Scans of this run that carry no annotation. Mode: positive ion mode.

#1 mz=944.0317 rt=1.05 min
> 181.0911 | 318
> 428.0770 | 272
> 728.8242 | 749
> 758.6052 | 568
> 786.8093 | 727
> 793.6968 | 681
> 803.5793 | 545
> 804.7985 | 409
> 835.2783 | 250
> 870.0192 | 681
> 871.3347 | 999
> 900.3545 | 817

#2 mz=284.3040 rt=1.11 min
> 124.1191 | 415
> 137.1289 | 415
> 175.0121 | 707
> 184.1140 | 999
> 198.9974 | 599
> 199.0676 | 476
> 207.0625 | 184
> 216.9396 | 492
> 222.9447 | 784
> 224.9343 | 584
> 226.9267 | 891
> 243.8999 | 661
> 260.9448 | 446
> 262.9355 | 845

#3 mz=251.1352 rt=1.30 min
> 112.0861 | 360
> 132.9681 | 369
> 134.9377 | 418
> 147.1144 | 336
> 158.9301 | 393
> 162.9015 | 377
> 167.9211 | 221
> 183.0355 | 344
> 184.9930 | 418
> 186.9254 | 139
> 186.9880 | 319
> 189.1388 | 369
> 192.9627 | 295
> 195.0613 | 319
> 198.9276 | 328
> 210.9848 | 254
> 212.9291 | 147
> 216.9370 | 999
> 217.9362 | 180
> 232.0617 | 295
> 234.9549 | 712

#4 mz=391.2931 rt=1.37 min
> 121.0343 | 472
> 128.0750 | 296
> 149.0238 | 999
> 149.8598 | 268
> 158.9000 | 259
> 169.0087 | 305
> 174.0919 | 370
> 190.0487 | 324
> 204.9916 | 351
> 210.8865 | 370
> 229.9683 | 278
> 234.8747 | 314
> 278.8214 | 278
> 280.8591 | 351
> 287.9581 | 389
> 292.8489 | 342
> 294.1651 | 176
> 296.3642 | 509
> 305.9904 | 472
> 312.8700 | 268
> 318.8977 | 416
> 319.9328 | 204
> 336.8727 | 268
> 339.8675 | 435
> 342.8645 | 296
> 345.8303 | 361
> 346.8934 | 213
> 365.8586 | 111
> 388.8999 | 351
> 389.2571 | 166

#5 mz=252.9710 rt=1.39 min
> 134.0627 | 298
> 135.0509 | 224
> 156.9091 | 291
> 162.9141 | 418
> 163.9726 | 253
> 164.9221 | 306
> 165.8999 | 291
> 173.9527 | 365
> 173.9789 | 268
> 175.9825 | 350
> 177.9072 | 246
> 183.9143 | 298
> 183.9332 | 298
> 192.8824 | 268
> 195.9043 | 283
> 197.7809 | 119
> 198.9242 | 216
> 199.9345 | 253
> 200.9423 | 306
> 203.9356 | 201
> 208.9327 | 246
> 208.9773 | 201
> 216.9398 | 552
> 217.9455 | 313
> 218.9185 | 157
> 218.9450 | 306
> 234.2832 | 157
> 234.9490 | 999
> 235.0240 | 276
> 235.1705 | 75
> 235.9556 | 373
> 236.9411 | 201
> 239.0567 | 89
> 248.9395 | 239

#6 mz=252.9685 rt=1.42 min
> 55.9607 | 130
> 137.0964 | 321
> 143.9427 | 295
> 161.0675 | 235
> 166.9553 | 434
> 167.9108 | 313
> 168.9233 | 348
> 172.9383 | 304
> 174.9859 | 365
> 183.9171 | 287
> 185.0281 | 365
> 198.9331 | 964
> 199.9168 | 304
> 200.9199 | 374
> 200.9453 | 304
> 207.0942 | 330
> 214.9178 | 356
> 216.9416 | 391
> 217.0732 | 374
> 217.9332 | 295
> 218.9274 | 400
> 234.9480 | 999
> 235.9618 | 295
> 236.9428 | 339
> 250.9377 | 339
> 252.9691 | 304

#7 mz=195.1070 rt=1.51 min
> 109.0286 | 368
> 119.0346 | 390
> 123.1233 | 338
> 128.9481 | 248
> 130.0420 | 436
> 131.0540 | 270
> 132.8281 | 360
> 134.9399 | 240
> 135.0879 | 293
> 136.9196 | 323
> 138.9576 | 315
> 140.9519 | 233
> 151.9550 | 203
> 152.9514 | 293
> 156.9642 | 278
> 158.9701 | 278
> 160.0032 | 353
> 162.1072 | 466
> 167.9803 | 360
> 170.9599 | 158
> 172.9801 | 338
> 174.9738 | 999
> 188.9334 | 293
> 193.1008 | 293

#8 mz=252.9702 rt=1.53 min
> 116.9721 | 223
> 123.0770 | 331
> 156.0950 | 304
> 158.9236 | 452
> 167.9241 | 283
> 168.9751 | 283
> 172.0052 | 364
> 174.9886 | 243
> 176.1225 | 317
> 180.9198 | 250
> 181.9224 | 297
> 182.9359 | 209
> 183.9063 | 155
> 191.9163 | 270
> 191.9356 | 378
> 193.9011 | 283
> 198.9283 | 432
> 199.9337 | 243
> 203.9329 | 230
> 204.9545 | 263
> 205.9187 | 310
> 209.9223 | 223
> 216.9402 | 263
> 217.8627 | 250
> 217.9185 | 250
> 218.9334 | 243
> 234.9504 | 999
> 236.9421 | 635
> 239.9285 | 344
> 250.8779 | 236

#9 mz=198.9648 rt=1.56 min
> 105.0750 | 270
> 116.9291 | 270
> 116.9441 | 131
> 116.9764 | 175
> 116.9936 | 109
> 120.9511 | 117
> 128.9460 | 255
> 138.9514 | 554
> 140.9521 | 153
> 145.0576 | 175
> 146.0205 | 314
> 152.9480 | 321
> 156.9641 | 999
> 157.9606 | 255
> 158.9679 | 255
> 164.9708 | 357
> 168.9596 | 146
> 173.9922 | 175
> 174.9737 | 685
> 175.9721 | 241
> 176.9794 | 423
> 193.9815 | 343
> 194.9029 | 241
> 196.9143 | 335

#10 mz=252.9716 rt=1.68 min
> 109.0704 | 226
> 117.0691 | 127
> 122.1009 | 286
> 136.0475 | 133
> 138.1378 | 326
> 148.9549 | 253
> 149.9062 | 213
> 150.9755 | 353
> 158.1108 | 346
> 158.9252 | 280
> 167.9161 | 233
> 174.9835 | 93
> 178.9310 | 293
> 180.9226 | 246
> 186.9283 | 200
> 186.9881 | 200
> 197.9155 | 113
> 198.9283 | 453
> 199.9254 | 253
> 200.9398 | 286
> 203.9558 | 253
> 208.9282 | 240
> 212.8393 | 193
> 214.9467 | 280
> 216.9429 | 999
> 222.9065 | 206
> 229.0759 | 166
> 232.0103 | 193
> 234.9476 | 526
> 235.7726 | 120
> 236.9537 | 526
> 239.9318 | 246

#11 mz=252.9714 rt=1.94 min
> 112.9728 | 361
> 114.0075 | 292
> 138.9643 | 400
> 138.9928 | 330
> 174.8331 | 330
> 174.9819 | 384
> 176.9395 | 438
> 186.9334 | 207
> 193.9203 | 338
> 198.9311 | 999
> 216.9259 | 738
> 216.9333 | 269
> 217.9213 | 284
> 217.9424 | 269
> 218.9389 | 622
> 219.1836 | 100
> 226.9478 | 192
> 226.9868 | 123
> 234.9467 | 830
> 236.9560 | 361

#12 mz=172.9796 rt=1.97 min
> 100.9943 | 363
> 116.9312 | 409
> 120.9504 | 545
> 122.9578 | 227
> 125.0701 | 726
> 133.9753 | 436
> 134.9400 | 999
> 136.9333 | 254
> 138.9512 | 745
> 154.9384 | 318
> 156.9563 | 599
> 170.9653 | 354

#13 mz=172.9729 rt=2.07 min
> 92.9024 | 314
> 98.0754 | 142
> 106.9892 | 191
> 114.9510 | 302
> 116.9786 | 80
> 120.9489 | 222
> 128.0345 | 265
> 128.9505 | 197
> 133.9247 | 253
> 134.9414 | 271
> 136.9404 | 222
> 138.9468 | 358
> 139.0704 | 136
> 143.9881 | 240
> 152.9557 | 253
> 154.9335 | 253
> 156.9604 | 999
> 157.0738 | 105
> 158.0432 | 216

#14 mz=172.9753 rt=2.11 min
> 116.9375 | 333
> 116.9763 | 394
> 118.9282 | 454
> 119.9440 | 394
> 134.9444 | 454
> 138.9540 | 383
> 142.0172 | 373
> 152.9501 | 343
> 154.9382 | 484
> 156.9612 | 999
> 170.9625 | 404

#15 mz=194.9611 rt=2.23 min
> 110.0056 | 296
> 116.9291 | 288
> 134.9423 | 304
> 136.9846 | 416
> 138.9612 | 336
> 140.9119 | 288
> 140.9662 | 320
> 152.9473 | 368
> 156.9588 | 999
> 157.9056 | 280
> 169.9571 | 400
> 174.9742 | 256

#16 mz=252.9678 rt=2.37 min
> 138.9601 | 371
> 142.0127 | 407
> 154.9558 | 80
> 160.9236 | 442
> 167.9212 | 336
> 173.8899 | 327
> 177.9419 | 486
> 183.9145 | 310
> 185.9091 | 442
> 194.9280 | 354
> 198.9274 | 637
> 199.9141 | 265
> 199.9338 | 407
> 200.9087 | 230
> 200.9341 | 398
> 214.9321 | 283
> 216.9410 | 327
> 218.9386 | 504
> 230.9171 | 248
> 234.9505 | 999
> 235.9375 | 336
> 235.9589 | 407
> 235.9803 | 318
> 236.9432 | 442

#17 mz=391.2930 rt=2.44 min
> 121.0256 | 242
> 144.0335 | 176
> 147.0469 | 279
> 149.0229 | 999
> 179.0002 | 272
> 186.0802 | 176
> 191.1066 | 345
> 205.1370 | 433
> 209.0495 | 44
> 245.1764 | 294
> 251.1145 | 147
> 253.0009 | 301
> 254.8881 | 228
> 257.9925 | 257
> 266.9108 | 404
> 267.9035 | 169
> 277.1325 | 235
> 307.2592 | 191
> 322.9124 | 309
> 337.2090 | 220
> 343.1927 | 118
> 354.8831 | 191

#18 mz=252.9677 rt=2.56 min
> 91.0528 | 207
> 125.0412 | 197
> 128.9618 | 218
> 146.9624 | 191
> 149.9086 | 191
> 150.9559 | 202
> 164.0085 | 213
> 164.8916 | 144
> 165.9437 | 298
> 175.1467 | 197
> 178.9016 | 144
> 198.9264 | 558
> 200.9445 | 414
> 208.9258 | 197
> 212.9207 | 250
> 214.8416 | 229
> 216.9470 | 648
> 218.9393 | 138
> 234.9489 | 999
> 235.1769 | 133
> 236.9444 | 159
> 242.9159 | 202

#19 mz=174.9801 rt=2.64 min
> 90.9787 | 193
> 92.9024 | 135
> 97.9571 | 174
> 103.1316 | 110
> 106.9893 | 219
> 110.0724 | 122
> 113.9417 | 251
> 116.9756 | 239
> 120.9416 | 309
> 120.9505 | 206
> 120.9537 | 258
> 122.9468 | 232
> 124.9922 | 232
> 129.8515 | 174
> 130.0081 | 303
> 133.9776 | 290
> 134.1274 | 258
> 134.9377 | 161
> 138.9564 | 232
> 139.9448 | 193
> 140.9578 | 316
> 141.9557 | 219
> 142.9867 | 251
> 152.9505 | 271
> 156.9641 | 999
> 158.9637 | 297
> 159.1711 | 155
> 166.9528 | 245
> 168.9776 | 264
> 170.9236 | 245
> 173.0064 | 354

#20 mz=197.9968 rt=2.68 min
> 97.9473 | 437
> 98.9604 | 289
> 100.9532 | 281
> 101.9526 | 326
> 110.0097 | 259
> 116.9333 | 340
> 118.9587 | 289
> 119.9637 | 289
> 120.9445 | 281
> 131.0586 | 229
> 134.9433 | 629
> 135.9429 | 259
> 136.0009 | 266
> 136.9216 | 237
> 138.9540 | 925
> 139.9542 | 252
> 140.9554 | 303
> 156.9141 | 311
> 156.9660 | 999
> 157.9630 | 326
> 158.9652 | 377
> 161.9198 | 244
> 168.9931 | 289
> 169.0733 | 363
> 174.9752 | 807
> 176.9873 | 318
> 179.9092 | 318
> 184.9469 | 74

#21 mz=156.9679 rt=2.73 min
> 88.9536 | 335
> 97.0001 | 323
> 106.9594 | 323
> 106.9904 | 999
> 109.0807 | 347
> 115.9668 | 250
> 116.9769 | 353
> 120.9423 | 122
> 122.9534 | 225
> 124.9739 | 286
> 125.0033 | 238
> 128.0772 | 274
> 133.9808 | 530
> 134.1250 | 244
> 134.9839 | 231
> 138.9037 | 73
> 141.9557 | 183
> 142.9856 | 341
> 152.9504 | 250

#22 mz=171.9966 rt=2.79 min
> 100.9483 | 339
> 116.9291 | 660
> 118.9219 | 52
> 120.9512 | 408
> 134.9368 | 999
> 135.8224 | 182
> 138.9836 | 348
> 156.9585 | 678

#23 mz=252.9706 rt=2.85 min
> 115.9647 | 349
> 123.0726 | 294
> 134.9446 | 279
> 138.9624 | 232
> 175.0018 | 333
> 180.9145 | 263
> 191.9438 | 294
> 198.9260 | 565
> 200.9509 | 132
> 201.9198 | 364
> 211.1930 | 85
> 216.9250 | 434
> 216.9449 | 573
> 218.9393 | 279
> 220.9405 | 318
> 222.0958 | 225
> 234.9552 | 999
> 235.9487 | 279
> 236.9474 | 643

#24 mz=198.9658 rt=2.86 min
> 91.9629 | 136
> 106.9893 | 234
> 109.9639 | 234
> 115.1133 | 227
> 116.9313 | 279
> 116.9894 | 214
> 120.9526 | 480
> 128.9528 | 487
> 134.9408 | 487
> 137.9577 | 272
> 138.9562 | 422
> 139.0070 | 227
> 139.9590 | 234
> 140.9970 | 162
> 148.9670 | 227
> 150.9877 | 208
> 152.9510 | 227
> 156.9616 | 999
> 158.9667 | 260
> 169.8975 | 234
> 170.9602 | 234
> 174.9708 | 513
> 176.9818 | 331
> 178.9816 | 337
> 192.9821 | 298

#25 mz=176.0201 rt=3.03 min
> 56.0187 | 330
> 92.9024 | 284
> 106.9604 | 277
> 106.9912 | 353
> 110.0076 | 369
> 115.1388 | 254
> 116.9333 | 308
> 117.9406 | 384
> 119.0716 | 338
> 120.9487 | 330
> 124.9699 | 284
> 126.9445 | 346
> 130.0035 | 323
> 133.9752 | 346
> 136.9705 | 315
> 138.9489 | 669
> 139.9495 | 338
> 140.9444 | 630
> 153.1178 | 108
> 156.9610 | 999
> 157.9538 | 254
> 158.9706 | 346
> 164.9886 | 561

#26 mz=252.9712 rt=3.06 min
> 98.9366 | 434
> 104.9036 | 385
> 116.9247 | 418
> 120.9475 | 393
> 123.0085 | 377
> 143.0842 | 254
> 143.8805 | 279
> 151.0633 | 344
> 152.9479 | 352
> 164.9604 | 311
> 170.9287 | 270
> 180.9304 | 328
> 184.9658 | 369
> 186.9171 | 336
> 190.9441 | 393
> 198.9189 | 868
> 198.9498 | 344
> 199.9251 | 262
> 200.9208 | 369
> 216.9336 | 385
> 218.1859 | 385
> 234.9491 | 999
> 235.9525 | 336

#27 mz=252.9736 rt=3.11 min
> 65.9841 | 327
> 105.0710 | 344
> 107.0839 | 277
> 120.9555 | 260
> 124.0837 | 277
> 140.9142 | 260
> 145.1032 | 218
> 154.9037 | 118
> 167.9134 | 235
> 172.9305 | 277
> 174.9728 | 134
> 178.9122 | 302
> 182.9359 | 336
> 183.9009 | 319
> 183.9252 | 386
> 184.9307 | 252
> 197.9462 | 411
> 198.9301 | 932
> 199.9253 | 101
> 206.8996 | 428
> 212.9611 | 311
> 216.9382 | 999
> 217.9333 | 201
> 218.9305 | 260
> 224.8987 | 327
> 233.9697 | 336
> 234.9508 | 991
> 235.9466 | 613
> 237.0117 | 487

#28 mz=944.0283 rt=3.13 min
> 140.0085 | 307
> 156.0652 | 743
> 370.1617 | 154
> 413.2799 | 999
> 620.7614 | 410
> 622.9254 | 819
> 702.8395 | 871
> 737.1719 | 564
> 889.6495 | 794

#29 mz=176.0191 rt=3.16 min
> 89.0132 | 275
> 97.9591 | 425
> 104.9425 | 252
> 106.9903 | 338
> 109.0225 | 346
> 116.9571 | 346
> 116.9756 | 511
> 122.0261 | 440
> 122.9541 | 354
> 124.9744 | 354
> 128.0165 | 338
> 130.0013 | 307
> 131.0678 | 346
> 133.9753 | 417
> 134.9430 | 700
> 138.9508 | 802
> 138.9671 | 582
> 140.9450 | 87
> 148.0187 | 307
> 148.0720 | 236
> 154.9830 | 346
> 155.0029 | 346
> 156.9630 | 999
> 158.9578 | 299
> 158.9754 | 401
> 174.0421 | 134
> 174.1157 | 330

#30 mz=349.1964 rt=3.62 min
> 122.0657 | 876
> 123.0793 | 999
> 132.0769 | 824
> 164.9197 | 561
> 166.9632 | 666
> 176.1068 | 648
> 178.1188 | 841
> 180.1765 | 701
> 195.0281 | 841
> 199.8522 | 701
> 202.9508 | 508
> 205.1326 | 666
> 207.2663 | 438
> 217.0088 | 648
> 218.8923 | 578
> 220.0894 | 719
> 222.0722 | 894
> 237.1130 | 789
> 247.1124 | 824
> 249.8891 | 578
> 252.0174 | 561
> 254.8818 | 683
> 260.9806 | 578
> 266.0661 | 491
> 267.8905 | 596
> 280.1326 | 789
> 281.0661 | 613
> 290.9041 | 701
> 305.1765 | 736
> 307.0674 | 754
> 307.9155 | 526
> 316.0537 | 613
> 329.8413 | 701
> 331.1258 | 578
> 333.1498 | 526
> 347.1716 | 683

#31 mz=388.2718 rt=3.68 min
> 133.0868 | 579
> 134.0883 | 118
> 140.9640 | 437
> 148.0770 | 420
> 149.0211 | 353
> 178.1142 | 411
> 178.1386 | 395
> 194.0843 | 168
> 194.1758 | 160
> 197.1380 | 344
> 205.1294 | 999
> 205.1628 | 294
> 206.1405 | 369
> 208.0925 | 193
> 223.1384 | 613
> 233.0575 | 160
> 242.0267 | 260
> 243.0185 | 319
> 247.0000 | 411
> 252.9125 | 420
> 260.1326 | 277
> 274.1060 | 319
> 288.9522 | 235
> 301.9551 | 336
> 302.9104 | 378
> 323.2204 | 311
> 328.8771 | 378
> 334.1898 | 201
> 336.9096 | 319
> 351.0767 | 243
> 354.1750 | 92
> 367.2957 | 445

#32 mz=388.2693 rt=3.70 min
> 101.0403 | 335
> 107.1211 | 314
> 133.0864 | 627
> 148.1205 | 299
> 149.0264 | 518
> 169.9805 | 284
> 178.1146 | 73
> 192.9987 | 314
> 196.0551 | 335
> 205.1346 | 999
> 205.1741 | 394
> 206.1331 | 270
> 209.0668 | 95
> 220.8963 | 438
> 225.1048 | 284
> 258.9685 | 277
> 259.1831 | 328
> 266.0563 | 255
> 277.1093 | 321
> 279.1175 | 248
> 283.1789 | 306
> 290.1001 | 387
> 294.9851 | 292
> 299.8765 | 401
> 301.0736 | 124
> 306.2309 | 197
> 310.8850 | 262
> 318.3969 | 44
> 331.1548 | 248
> 347.0085 | 182
> 349.9027 | 277
> 370.2116 | 306

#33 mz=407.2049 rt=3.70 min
> 125.0968 | 766
> 153.1475 | 766
> 178.1172 | 750
> 187.0534 | 999
> 187.1433 | 516
> 205.1342 | 616
> 219.0719 | 567
> 229.1030 | 650
> 264.8986 | 666
> 289.1111 | 683
> 293.8274 | 450
> 298.9535 | 816
> 302.8132 | 516
> 305.8931 | 500
> 328.3862 | 633
> 328.8949 | 750
> 333.8695 | 100
> 342.2495 | 799
> 345.1830 | 567
> 348.8424 | 383
> 349.1819 | 733
> 350.2155 | 633
> 352.9062 | 333
> 354.0362 | 883
> 360.9529 | 333
> 361.8572 | 683
> 363.1520 | 567
> 375.1875 | 550
> 389.0061 | 416
> 402.1840 | 300
> 405.0069 | 433
> 405.1912 | 849
> 405.2433 | 483

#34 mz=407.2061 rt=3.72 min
> 73.1022 | 671
> 97.9433 | 865
> 138.1261 | 790
> 148.1204 | 761
> 159.0882 | 552
> 223.1411 | 641
> 228.1188 | 567
> 236.9566 | 641
> 237.1833 | 611
> 256.9385 | 447
> 259.1175 | 641
> 273.1838 | 581
> 275.8417 | 418
> 278.9245 | 597
> 281.9141 | 581
> 290.9006 | 477
> 305.9696 | 701
> 307.1195 | 462
> 311.9026 | 716
> 317.1479 | 537
> 321.8760 | 775
> 323.2057 | 567
> 324.2227 | 745
> 339.2404 | 581
> 347.1581 | 999
> 349.1747 | 745
> 349.3927 | 447
> 350.2898 | 462
> 359.2418 | 477
> 370.9777 | 552
> 382.9023 | 492
> 386.2824 | 611
> 388.2016 | 462
> 392.2000 | 447
> 405.1750 | 581
> 405.2070 | 835

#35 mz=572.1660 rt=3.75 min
> 166.0565 | 389
> 168.0646 | 999
> 196.0661 | 333
> 198.1031 | 472
> 217.1260 | 176
> 316.0925 | 324
> 346.0969 | 314
> 361.1268 | 361
> 366.8644 | 250
> 368.8609 | 287
> 388.4016 | 500
> 389.3240 | 250
> 393.1348 | 407
> 398.0752 | 361
> 426.8059 | 92
> 466.2980 | 324
> 487.1736 | 333
> 494.1836 | 213
> 509.2022 | 379
> 510.8113 | 55
> 511.1263 | 287
> 516.7619 | 398
> 518.7228 | 194
> 521.8463 | 379
> 525.2664 | 204
> 544.7808 | 333
> 548.0841 | 314
> 558.1620 | 250
> 569.3079 | 740
> 570.3206 | 370

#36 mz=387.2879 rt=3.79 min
> 97.1042 | 167
> 103.0731 | 103
> 134.9447 | 151
> 141.0420 | 48
> 146.0783 | 145
> 149.0206 | 106
> 149.1348 | 132
> 172.0315 | 157
> 178.1180 | 485
> 179.1361 | 125
> 205.1307 | 999
> 206.1296 | 235
> 207.1308 | 138
> 208.0092 | 173
> 212.0097 | 71
> 219.7560 | 45
> 222.0219 | 135
> 239.1555 | 116
> 243.0805 | 106
> 252.8681 | 122
> 264.8242 | 173
> 267.0931 | 119
> 271.1122 | 129
> 273.1314 | 106
> 313.1978 | 103
> 316.8753 | 164
> 318.9011 | 96
> 329.2344 | 45
> 336.8182 | 71
> 336.9095 | 93
> 341.1827 | 132
> 343.1782 | 103

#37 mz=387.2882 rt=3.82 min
> 149.0182 | 109
> 155.0724 | 138
> 158.9002 | 130
> 173.9163 | 150
> 178.1190 | 222
> 179.1116 | 155
> 181.0031 | 209
> 195.0254 | 176
> 196.1277 | 222
> 197.1352 | 155
> 204.9007 | 113
> 205.0004 | 163
> 205.0688 | 100
> 205.1311 | 999
> 206.1367 | 184
> 209.1188 | 159
> 223.0968 | 146
> 255.0473 | 146
> 265.1159 | 109
> 267.1094 | 150
> 282.8845 | 171
> 294.1553 | 163
> 303.1115 | 150
> 320.2074 | 92
> 322.1978 | 63
> 325.1628 | 130
> 328.3937 | 217
> 328.9024 | 159
> 331.0609 | 109
> 346.8901 | 88
> 350.3835 | 180
> 350.7673 | 117
> 361.3920 | 180
> 385.1415 | 167

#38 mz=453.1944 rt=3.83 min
> 99.0536 | 173
> 179.9069 | 251
> 195.0755 | 204
> 248.1083 | 256
> 263.1154 | 220
> 271.1288 | 194
> 271.8568 | 173
> 274.1028 | 188
> 276.8314 | 261
> 277.1063 | 188
> 277.1295 | 272
> 278.0879 | 199
> 288.8813 | 251
> 299.1224 | 173
> 302.1662 | 204
> 319.1399 | 408
> 319.8905 | 199
> 321.1235 | 999
> 321.1947 | 204
> 322.1228 | 267
> 332.1881 | 230
> 335.1511 | 214
> 339.1492 | 214
> 352.1815 | 220
> 365.8515 | 319
> 374.8525 | 188
> 401.1074 | 178
> 408.1571 | 214
> 409.1504 | 183
> 414.3817 | 225
> 417.1006 | 251
> 437.1574 | 188
> 438.0514 | 214
> 446.8514 | 199
> 451.2061 | 429
> 451.2503 | 371

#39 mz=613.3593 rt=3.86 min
> 132.9843 | 999
> 179.0402 | 536
> 179.0589 | 259
> 180.0670 | 573
> 199.0793 | 573
> 316.0821 | 463
> 327.0424 | 296
> 332.0029 | 832
> 337.2128 | 684
> 362.8993 | 425
> 375.9166 | 740
> 390.0708 | 610
> 397.1904 | 758
> 410.0012 | 944
> 429.8544 | 740
> 431.0726 | 444
> 439.8526 | 740
> 441.4486 | 370
> 447.2215 | 592
> 448.4135 | 629
> 450.3205 | 647
> 454.4183 | 647
> 473.2263 | 870
> 504.9850 | 703
> 513.1851 | 573
> 516.9025 | 536
> 530.9796 | 795
> 542.8132 | 536
> 554.9976 | 592
> 555.1102 | 610
> 555.9687 | 500
> 571.9440 | 277
> 572.4440 | 351
> 573.9879 | 314
> 578.1965 | 592
> 611.4691 | 425

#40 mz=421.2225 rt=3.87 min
> 110.0702 | 588
> 138.0558 | 329
> 139.9801 | 423
> 178.0506 | 364
> 205.1283 | 400
> 206.1329 | 505
> 222.8260 | 494
> 223.0934 | 482
> 230.9290 | 611
> 239.0820 | 999
> 241.1075 | 317
> 250.9156 | 353
> 254.1544 | 670
> 257.1553 | 447
> 258.9554 | 388
> 263.0034 | 541
> 268.8749 | 482
> 300.0485 | 329
> 300.8661 | 482
> 300.9525 | 576
> 310.1719 | 364
> 312.9015 | 623
> 315.3532 | 635
> 324.8715 | 411
> 332.2092 | 306
> 342.2123 | 294
> 344.8721 | 388
> 356.0535 | 329
> 356.2188 | 388
> 365.8508 | 341
> 372.9506 | 811
> 375.2038 | 588
> 375.2680 | 482
> 393.2055 | 329
> 406.9354 | 259
> 419.2203 | 400

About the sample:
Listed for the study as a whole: Acropora, Porites
MS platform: maXis
Preparation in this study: Tissue discs extracted in 70% methanol/30% water; Bruker maXis qTOF, water-acetonitrile gradient with 0.1% formic acid, 0.5 ml/min, positive mode data-dependent MS/MS.
This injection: material: coral or algae tissue disc; setting: Starbuck island; method: maXis qTOF positive mode; transect sample: B; extract: 70% methanol
Dataset: Southern Line Islands Coral Interactions metabolome
Repository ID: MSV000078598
